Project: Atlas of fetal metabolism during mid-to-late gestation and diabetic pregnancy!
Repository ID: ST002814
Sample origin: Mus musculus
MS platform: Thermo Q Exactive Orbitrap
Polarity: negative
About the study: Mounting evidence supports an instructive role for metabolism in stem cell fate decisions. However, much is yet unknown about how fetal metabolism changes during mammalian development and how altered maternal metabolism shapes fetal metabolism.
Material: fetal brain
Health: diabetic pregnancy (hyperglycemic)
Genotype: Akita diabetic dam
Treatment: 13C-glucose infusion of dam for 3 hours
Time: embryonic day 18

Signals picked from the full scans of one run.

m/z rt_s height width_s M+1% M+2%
186.0600 341 1.4e4 16 - -
152.9784 341 1.3e4 16 - -
274.0264 341 1.3e4 16 - -
137.0255 341 1.2e4 32 - -
233.0758 345 1.3e5 25 - -
784.1443 345 9.8e4 25 31 -
143.0441 345 6.8e4 25 - -
391.5682 345 4.4e4 25 - -
360.1022 345 3.0e4 26 - -
306.0554 345 2.2e4 35 - -
208.0680 345 2.1e4 13 - -
342.0401 345 1.6e4 19 - -
290.0269 345 1.6e4 35 - -
342.0915 345 1.6e4 13 - -
364.0494 345 1.6e4 38 - -
215.0452 345 1.5e4 41 - -
149.0433 348 2.2e5 26 - -
165.0747 348 1.5e5 25 - -
105.0173 348 1.2e5 26 - -
189.0744 348 4.2e4 48 - -
240.0526 348 3.9e4 35 - -
253.0293 348 3.2e4 44 - -
341.0699 348 2.5e4 22 - -
342.1312 348 2.2e4 38 - -
423.0864 348 2.1e4 19 - -
243.0853 348 2.0e4 51 - -
108.0275 348 2.0e4 19 - -
134.9710 348 1.9e4 23 - -
226.0104 348 1.7e4 13 - -
172.9558 351 1.4e5 54 - -
365.0332 351 9.6e4 70 13 -
145.0597 351 5.2e4 22 - -
114.0496 351 4.2e4 12 - -
347.0230 351 4.0e4 51 - -
296.0714 351 3.5e4 26 - -
205.0806 351 3.3e4 22 - -
182.9729 351 3.0e4 110 - -
154.9452 351 2.2e4 73 - -
283.0762 351 1.9e4 25 - -
127.9969 351 1.7e4 25 - -
173.9555 351 1.5e4 32 - -
131.0441 354 1.9e5 22 - -
88.0385 354 1.7e5 22 - -
293.9950 354 9.6e4 66 - -
254.0318 354 8.9e4 25 - -
187.1066 354 8.8e4 25 - -
413.1331 354 7.9e4 28 - -
222.0419 354 6.6e4 22 - -
305.0602 354 5.7e4 19 - -
212.0212 354 4.9e4 22 - -
177.0385 354 3.9e4 29 - -
138.0207 354 2.9e4 22 - -
114.0597 354 2.5e4 19 - -
317.1108 354 2.4e4 35 - -
215.0541 354 2.2e4 174 - -
352.0317 354 2.1e4 16 - -
308.0106 354 2.1e4 19 - -
162.0387 354 2.0e4 44 - -
305.0092 354 1.9e4 13 - -
323.0703 354 1.9e4 13 - -
246.1076 354 1.8e4 22 - -
414.0679 354 1.8e4 16 - -
235.9515 354 1.7e4 29 - -
179.0330 354 1.7e4 19 - -
201.0858 354 1.6e4 38 - -
313.0018 354 1.6e4 29 - -
160.0053 354 1.4e4 29 - -
363.0181 354 1.3e4 32 - -
226.0370 357 1.5e5 25 - -
381.0282 357 1.2e5 57 13 -
252.1069 357 1.1e5 19 - -
117.0641 357 1.0e5 25 - -
429.1480 357 6.6e4 44 - -
216.0855 357 5.7e4 22 - -
118.0674 357 4.5e4 25 - -
312.1177 357 4.1e4 16 - -
180.0714 357 3.9e4 22 - -
166.0158 357 3.4e4 25 - -
220.0806 357 3.2e4 57 - -
390.9782 357 2.8e4 51 - -
377.1535 357 2.7e4 35 - -
232.0630 357 2.5e4 38 - -
129.0366 357 2.4e4 38 - -
401.1535 357 2.2e4 13 - -
394.0721 357 2.2e4 16 - -
339.0909 357 2.1e4 16 - -
215.1017 357 1.9e4 19 - -
196.0265 357 1.6e4 29 - -
80.0099 357 1.5e4 76 - -
270.0634 360 2.2e5 22 15 -
354.0291 360 2.0e5 19 12 -
354.0804 360 1.5e5 22 17 -
334.9888 360 1.4e5 16 - -
405.1012 360 1.1e5 19 - -
399.0934 360 1.1e5 19 - -
594.2057 360 1.1e5 16 31 -
316.9784 360 9.8e4 16 - -
361.1377 360 8.3e4 16 - -
114.0669 360 7.6e4 19 - -
586.1741 360 7.6e4 13 - -
182.9947 360 6.2e4 25 - -
229.0461 360 5.8e4 19 - -
114.0583 360 5.7e4 25 - -
351.0715 360 5.3e4 22 - -
392.0561 360 4.6e4 19 - -
333.0096 360 4.4e4 16 - -
218.0203 360 4.2e4 28 - -
163.0379 360 4.0e4 22 - -
217.1171 360 4.0e4 22 - -
238.0053 360 3.6e4 16 - -
602.2375 360 3.5e4 16 - -
333.9925 360 3.0e4 19 - -
223.0704 360 2.9e4 22 - -
277.0842 360 2.7e4 16 - -
336.8960 360 2.6e4 35 - -
406.8991 360 2.6e4 22 - -
115.0510 360 2.5e4 25 - -
300.0231 360 2.4e4 13 - -
309.0976 360 2.3e4 13 - -
421.0748 360 2.3e4 13 - -
232.9225 360 2.0e4 32 - -
376.0618 360 1.9e4 13 - -
427.0827 360 1.8e4 13 - -
86.0229 360 1.7e4 110 - -
369.1079 360 1.6e4 19 - -
239.0016 363 1.5e5 19 - -
252.0640 363 1.2e5 22 21 22
211.0372 363 9.6e4 25 - -
159.0753 363 9.4e4 22 - -
282.0822 363 8.4e4 22 - -
242.0390 363 8.0e4 25 - -
294.0856 363 7.8e4 16 - -
308.9927 363 7.3e4 19 - -
167.0110 363 5.8e4 22 - -
330.0644 363 4.7e4 22 - -
369.0956 363 4.3e4 19 - -
371.1067 363 4.2e4 19 - -
332.1327 363 3.9e4 19 - -
378.1013 363 3.8e4 31 - -
114.0177 363 3.1e4 57 - -
178.0525 363 3.1e4 16 - -
273.0265 363 2.9e4 13 - -
255.0330 363 2.6e4 19 - -
356.1170 363 2.6e4 22 - -
335.0401 363 2.6e4 13 - -
175.0591 363 2.4e4 32 - -
232.0918 363 2.1e4 29 - -
172.0445 363 1.9e4 25 - -
124.0053 363 1.8e4 29 - -
164.0365 366 2.1e5 22 - -
135.0223 366 7.4e4 25 - -
135.0331 366 6.9e4 35 - -
279.0507 366 5.7e4 35 - -
114.0411 366 5.6e4 16 - -
522.2414 366 5.4e4 13 - -
544.2233 366 5.0e4 16 - -
331.0679 366 4.6e4 25 - -
290.0861 366 4.1e4 25 - -
324.0545 366 3.2e4 22 - -
135.0067 366 3.2e4 25 - -
159.0388 366 2.8e4 16 - -
182.9288 366 2.6e4 35 - -
382.0597 366 2.4e4 69 - -
175.0228 366 2.3e4 38 - -
156.0758 366 2.1e4 13 - -
398.0544 366 1.6e4 16 - -
141.0648 370 9.2e4 25 - -
245.1121 370 7.9e4 22 - -
326.0702 370 7.5e4 32 - -
363.1509 370 6.6e4 16 - -
356.0629 370 5.3e4 19 - -
361.1228 370 3.7e4 44 - -
552.2551 370 3.5e4 16 - -
339.1894 370 2.9e4 16 - -
338.0523 370 2.3e4 13 - -
182.9753 370 1.9e4 16 - -
216.0128 370 1.6e4 60 - -
144.1089 370 1.5e4 91 - -
309.0440 373 1.3e5 32 21 -
135.0453 373 9.7e4 15 - -
135.0118 373 8.1e4 25 - -
362.0997 373 4.7e4 19 - -
120.0646 373 3.1e4 19 - -
290.0591 373 3.0e4 19 - -
347.0556 373 2.7e4 16 - -
166.0205 373 2.0e4 117 - -
94.9887 373 1.9e4 139 - -
236.0755 373 1.8e4 31 - -
133.0122 376 1.7e5 28 - -
365.1172 376 1.7e5 16 - -
103.0017 376 1.2e5 25 - -
347.1070 376 1.2e5 16 - -
220.1170 376 1.2e5 22 - -
141.0148 376 9.0e4 19 - -
327.1569 376 6.8e4 22 - -
99.0432 376 6.7e4 22 - -
160.0957 376 5.6e4 22 - -
355.0493 376 5.1e4 22 - -
178.1065 376 3.4e4 15 - -
334.1958 376 3.2e4 12 - -
